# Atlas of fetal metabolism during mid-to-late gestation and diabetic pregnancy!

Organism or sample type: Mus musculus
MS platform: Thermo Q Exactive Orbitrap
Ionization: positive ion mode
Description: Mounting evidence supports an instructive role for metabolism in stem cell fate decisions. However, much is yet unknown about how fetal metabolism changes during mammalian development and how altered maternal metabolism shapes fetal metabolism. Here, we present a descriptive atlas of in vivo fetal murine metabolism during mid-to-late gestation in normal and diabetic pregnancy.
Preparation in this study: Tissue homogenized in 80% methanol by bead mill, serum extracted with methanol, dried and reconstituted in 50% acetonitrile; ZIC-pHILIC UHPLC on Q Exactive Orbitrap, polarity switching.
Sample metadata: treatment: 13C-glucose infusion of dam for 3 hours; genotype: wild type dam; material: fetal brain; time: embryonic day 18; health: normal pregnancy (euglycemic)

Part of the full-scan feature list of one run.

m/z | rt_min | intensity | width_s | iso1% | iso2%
337.170 | 9.45 | 4.4e4 | 16 | - | -
343.191 | 9.45 | 2.5e4 | 16 | - | -
689.208 | 9.45 | 2.3e4 | 16 | - | -
567.060 | 9.45 | 2.2e4 | 13 | - | -
315.184 | 9.45 | 1.9e4 | 22 | - | -
684.253 | 9.50 | 1.4e5 | 25 | 28 | -
240.141 | 9.50 | 5.7e4 | 603 | - | -
214.970 | 9.50 | 2.4e4 | 51 | - | -
681.353 | 9.50 | 2.3e4 | 19 | - | -
289.113 | 9.50 | 2.0e4 | 41 | - | -
238.179 | 9.50 | 1.4e4 | 450 | - | -
667.226 | 9.50 | 1.4e4 | 19 | - | -
270.180 | 9.50 | 1.3e4 | 16 | - | -
621.567 | 9.55 | 1.2e5 | 38 | - | -
260.052 | 9.55 | 1.1e5 | 22 | - | -
212.081 | 9.55 | 6.7e4 | 73 | - | -
828.086 | 9.55 | 5.0e4 | 38 | - | -
827.920 | 9.55 | 4.8e4 | 32 | 90 | -
649.020 | 9.55 | 4.3e4 | 22 | - | -
538.081 | 9.55 | 3.7e4 | 16 | - | -
605.977 | 9.55 | 3.5e4 | 22 | - | -
681.067 | 9.55 | 3.3e4 | 54 | - | -
725.923 | 9.55 | 3.3e4 | 26 | - | -
596.310 | 9.55 | 3.1e4 | 29 | - | -
212.067 | 9.55 | 3.0e4 | 38 | - | -
142.086 | 9.55 | 2.8e4 | 501 | - | -
386.045 | 9.55 | 2.1e4 | 19 | - | -
97.028 | 9.55 | 1.7e4 | 19 | - | -
227.114 | 9.55 | 1.3e4 | 13 | - | -
162.112 | 9.55 | 1.1e4 | 22 | - | -
710.075 | 9.60 | 1.8e5 | 54 | - | -
621.442 | 9.60 | 1.6e5 | 48 | - | -
621.191 | 9.60 | 1.3e5 | 54 | 67 | -
710.219 | 9.60 | 1.2e5 | 54 | - | -
327.595 | 9.60 | 1.1e5 | 16 | 25 | -
710.361 | 9.60 | 1.0e5 | 54 | - | -
627.946 | 9.60 | 8.8e4 | 26 | 29 | 19
177.050 | 9.60 | 7.2e4 | 16 | - | -
621.065 | 9.60 | 6.5e4 | 22 | - | -
710.505 | 9.60 | 5.8e4 | 38 | - | -
426.990 | 9.60 | 4.5e4 | 25 | - | -
180.044 | 9.60 | 4.4e4 | 51 | - | -
586.974 | 9.60 | 3.9e4 | 22 | - | -
97.991 | 9.60 | 3.4e4 | 516 | - | -
912.002 | 9.60 | 3.1e4 | 16 | - | -
178.053 | 9.60 | 3.0e4 | 16 | - | -
596.184 | 9.60 | 2.7e4 | 60 | - | -
680.923 | 9.60 | 2.6e4 | 44 | - | -
152.056 | 9.60 | 2.2e4 | 16 | - | -
649.927 | 9.60 | 2.1e4 | 22 | - | -
589.007 | 9.60 | 2.0e4 | 22 | - | -
468.004 | 9.60 | 1.8e4 | 16 | - | -
567.968 | 9.60 | 1.8e4 | 26 | - | -
719.088 | 9.60 | 1.8e4 | 32 | - | -
643.924 | 9.60 | 1.4e4 | 16 | - | -
545.948 | 9.60 | 1.3e4 | 13 | - | -
513.017 | 9.60 | 1.3e4 | 13 | - | -
319.112 | 9.66 | 1.8e5 | 16 | - | -
709.932 | 9.66 | 1.7e5 | 48 | - | -
139.017 | 9.66 | 1.4e5 | 522 | - | -
709.789 | 9.66 | 1.2e5 | 54 | 19 | -
546.997 | 9.66 | 8.7e4 | 22 | 27 | 14
136.061 | 9.66 | 7.9e4 | 203 | - | -
768.030 | 9.66 | 6.3e4 | 16 | - | -
267.056 | 9.66 | 4.8e4 | 16 | - | -
551.950 | 9.66 | 4.2e4 | 32 | 30 | -
828.421 | 9.66 | 3.6e4 | 54 | - | -
127.039 | 9.66 | 3.3e4 | 19 | - | -
364.099 | 9.66 | 2.5e4 | 16 | - | -
248.169 | 9.66 | 2.0e4 | 270 | - | -
422.175 | 9.66 | 1.6e4 | 13 | - | -
279.100 | 9.66 | 1.0e4 | 22 | - | -
621.316 | 9.71 | 1.7e5 | 54 | - | -
283.018 | 9.71 | 1.4e5 | 19 | - | -
284.082 | 9.71 | 7.8e4 | 19 | - | -
281.072 | 9.71 | 6.1e4 | 19 | 32 | 27
262.138 | 9.71 | 5.5e4 | 19 | - | -
621.817 | 9.71 | 5.1e4 | 26 | - | -
313.174 | 9.71 | 4.7e4 | 333 | - | -
212.138 | 9.71 | 4.3e4 | 22 | - | -
207.005 | 9.71 | 3.7e4 | 19 | - | -
750.066 | 9.71 | 3.3e4 | 22 | - | -
521.064 | 9.71 | 3.2e4 | 13 | - | -
484.275 | 9.71 | 3.2e4 | 19 | - | -
790.003 | 9.71 | 3.2e4 | 13 | - | -
472.123 | 9.71 | 2.9e4 | 16 | - | -
304.078 | 9.71 | 2.5e4 | 22 | - | -
145.097 | 9.71 | 2.5e4 | 51 | - | -
231.035 | 9.71 | 2.4e4 | 13 | - | -
503.102 | 9.71 | 2.3e4 | 13 | - | -
595.934 | 9.71 | 2.2e4 | 67 | 109 | -
249.046 | 9.71 | 2.1e4 | 13 | - | -
417.160 | 9.71 | 2.0e4 | 22 | - | -
993.303 | 9.71 | 1.8e4 | 25 | - | -
98.984 | 9.71 | 1.4e4 | 16 | - | -
236.112 | 9.71 | 1.0e4 | 16 | - | -
290.144 | 9.77 | 8.3e4 | 16 | - | -
277.102 | 9.77 | 7.9e4 | 16 | - | -
265.055 | 9.77 | 4.6e4 | 38 | - | -
744.080 | 9.77 | 4.4e4 | 22 | - | -
221.148 | 9.77 | 4.3e4 | 19 | - | -
386.230 | 9.77 | 3.8e4 | 22 | - | -
462.192 | 9.77 | 3.5e4 | 22 | - | -
320.108 | 9.77 | 3.0e4 | 13 | - | -
235.117 | 9.77 | 3.0e4 | 588 | - | -
681.210 | 9.77 | 2.8e4 | 57 | - | -
993.503 | 9.77 | 1.9e4 | 54 | - | -
993.903 | 9.77 | 1.1e4 | 28 | - | -
276.154 | 9.82 | 7.2e4 | 26 | - | -
709.646 | 9.82 | 6.3e4 | 29 | 49 | -
304.160 | 9.82 | 5.0e4 | 16 | - | -
212.051 | 9.82 | 5.0e4 | 29 | - | -
212.115 | 9.82 | 4.4e4 | 38 | - | -
621.943 | 9.82 | 2.6e4 | 35 | - | -
409.066 | 9.82 | 2.0e4 | 13 | - | -
224.127 | 9.82 | 1.4e4 | 140 | - | -
384.219 | 9.82 | 1.2e4 | 35 | - | -
284.294 | 9.82 | 1.2e4 | 145 | - | -
812.090 | 9.87 | 1.0e5 | 16 | - | -
88.039 | 9.87 | 6.9e4 | 13 | - | -
305.043 | 9.87 | 6.6e4 | 12 | - | -
565.125 | 9.87 | 4.6e4 | 13 | - | -
146.980 | 9.87 | 4.4e4 | 221 | - | -
587.108 | 9.87 | 3.8e4 | 16 | - | -
305.023 | 9.87 | 3.6e4 | 9 | - | -
828.754 | 9.87 | 2.0e4 | 41 | - | -
360.149 | 9.87 | 2.0e4 | 41 | - | -
828.588 | 9.87 | 2.0e4 | 65 | - | -
176.141 | 9.87 | 1.5e4 | 19 | - | -
454.159 | 9.87 | 1.4e4 | 16 | - | -
175.169 | 9.87 | 1.1e4 | 13 | - | -
185.153 | 9.87 | 9.4e3 | 182 | - | -
322.123 | 9.93 | 1.8e5 | 16 | - | -
488.162 | 9.93 | 1.6e5 | 19 | 20 | -
263.086 | 9.93 | 1.5e5 | 19 | - | -
446.115 | 9.93 | 1.4e5 | 19 | 17 | -
256.164 | 9.93 | 1.2e5 | 591 | - | -
612.178 | 9.93 | 1.1e5 | 19 | - | -
350.154 | 9.93 | 1.1e5 | 19 | - | -
158.044 | 9.93 | 1.0e5 | 19 | - | -
547.163 | 9.93 | 9.7e4 | 16 | 19 | -
424.154 | 9.93 | 7.2e4 | 19 | 21 | -
269.076 | 9.93 | 6.2e4 | 16 | - | -
70.241 | 9.93 | 6.1e4 | 16 | - | -
834.063 | 9.93 | 5.9e4 | 19 | 45 | -
252.143 | 9.93 | 5.6e4 | 607 | - | -
241.081 | 9.93 | 5.3e4 | 16 | - | -
76.273 | 9.93 | 5.0e4 | 16 | - | -
276.195 | 9.93 | 4.9e4 | 577 | - | -
394.144 | 9.93 | 3.8e4 | 22 | - | -
451.165 | 9.93 | 3.5e4 | 19 | - | -
363.149 | 9.93 | 3.2e4 | 19 | - | -
452.149 | 9.93 | 3.0e4 | 19 | - | -
384.069 | 9.93 | 2.4e4 | 13 | - | -
327.061 | 9.93 | 1.9e4 | 13 | - | -
425.043 | 9.93 | 1.8e4 | 32 | - | -
378.149 | 9.93 | 1.7e4 | 12 | - | -
211.848 | 9.93 | 1.6e4 | 32 | - | -
645.127 | 9.93 | 1.5e4 | 13 | - | -
370.232 | 9.93 | 1.1e4 | 64 | - | -
84.044 | 9.93 | 1.1e4 | 22 | - | -
290.097 | 9.97 | 1.0e5 | 25 | - | -
144.982 | 9.97 | 9.3e4 | 235 | - | -
305.035 | 9.97 | 9.0e4 | 19 | - | -
400.243 | 9.97 | 8.9e4 | 418 | - | -
192.050 | 9.97 | 8.8e4 | 16 | - | -
187.000 | 9.97 | 6.5e4 | 28 | - | -
228.195 | 9.97 | 6.1e4 | 572 | - | -
349.060 | 9.97 | 5.7e4 | 19 | - | -
383.216 | 9.97 | 5.4e4 | 146 | - | -
305.062 | 9.97 | 3.4e4 | 16 | - | -
708.114 | 9.97 | 3.2e4 | 13 | - | -
204.026 | 9.97 | 3.0e4 | 19 | - | -
447.037 | 9.97 | 3.0e4 | 16 | - | -
368.093 | 9.97 | 2.8e4 | 19 | - | -
468.097 | 9.97 | 2.1e4 | 16 | - | -
594.185 | 9.97 | 2.0e4 | 19 | - | -
217.081 | 9.97 | 2.0e4 | 32 | - | -
569.143 | 9.97 | 1.9e4 | 12 | - | -
340.079 | 9.97 | 1.8e4 | 13 | - | -
190.010 | 9.97 | 1.4e4 | 16 | - | -
193.133 | 10.03 | 2.3e4 | 188 | - | -
426.006 | 10.03 | 2.2e4 | 19 | - | -
218.138 | 10.03 | 1.0e4 | 156 | - | -
225.122 | 10.03 | 1.0e4 | 139 | - | -
291.081 | 10.08 | 1.3e5 | 16 | - | -
212.104 | 10.08 | 9.4e4 | 60 | - | -
617.153 | 10.08 | 5.6e4 | 19 | 24 | -
917.246 | 10.08 | 5.5e4 | 16 | 43 | -
212.124 | 10.08 | 5.4e4 | 22 | - | -
554.140 | 10.08 | 4.1e4 | 25 | - | -
74.097 | 10.08 | 3.1e4 | 35 | - | -
129.066 | 10.08 | 1.2e4 | 220 | - | -
394.188 | 10.08 | 1.1e4 | 132 | - | -
212.062 | 10.14 | 1.1e5 | 25 | - | -
238.037 | 10.14 | 1.0e5 | 16 | - | -
669.076 | 10.14 | 9.1e4 | 19 | 37 | 55
399.143 | 10.14 | 6.0e4 | 26 | - | -
313.063 | 10.14 | 3.6e4 | 16 | - | -
754.175 | 10.14 | 2.6e4 | 19 | - | -
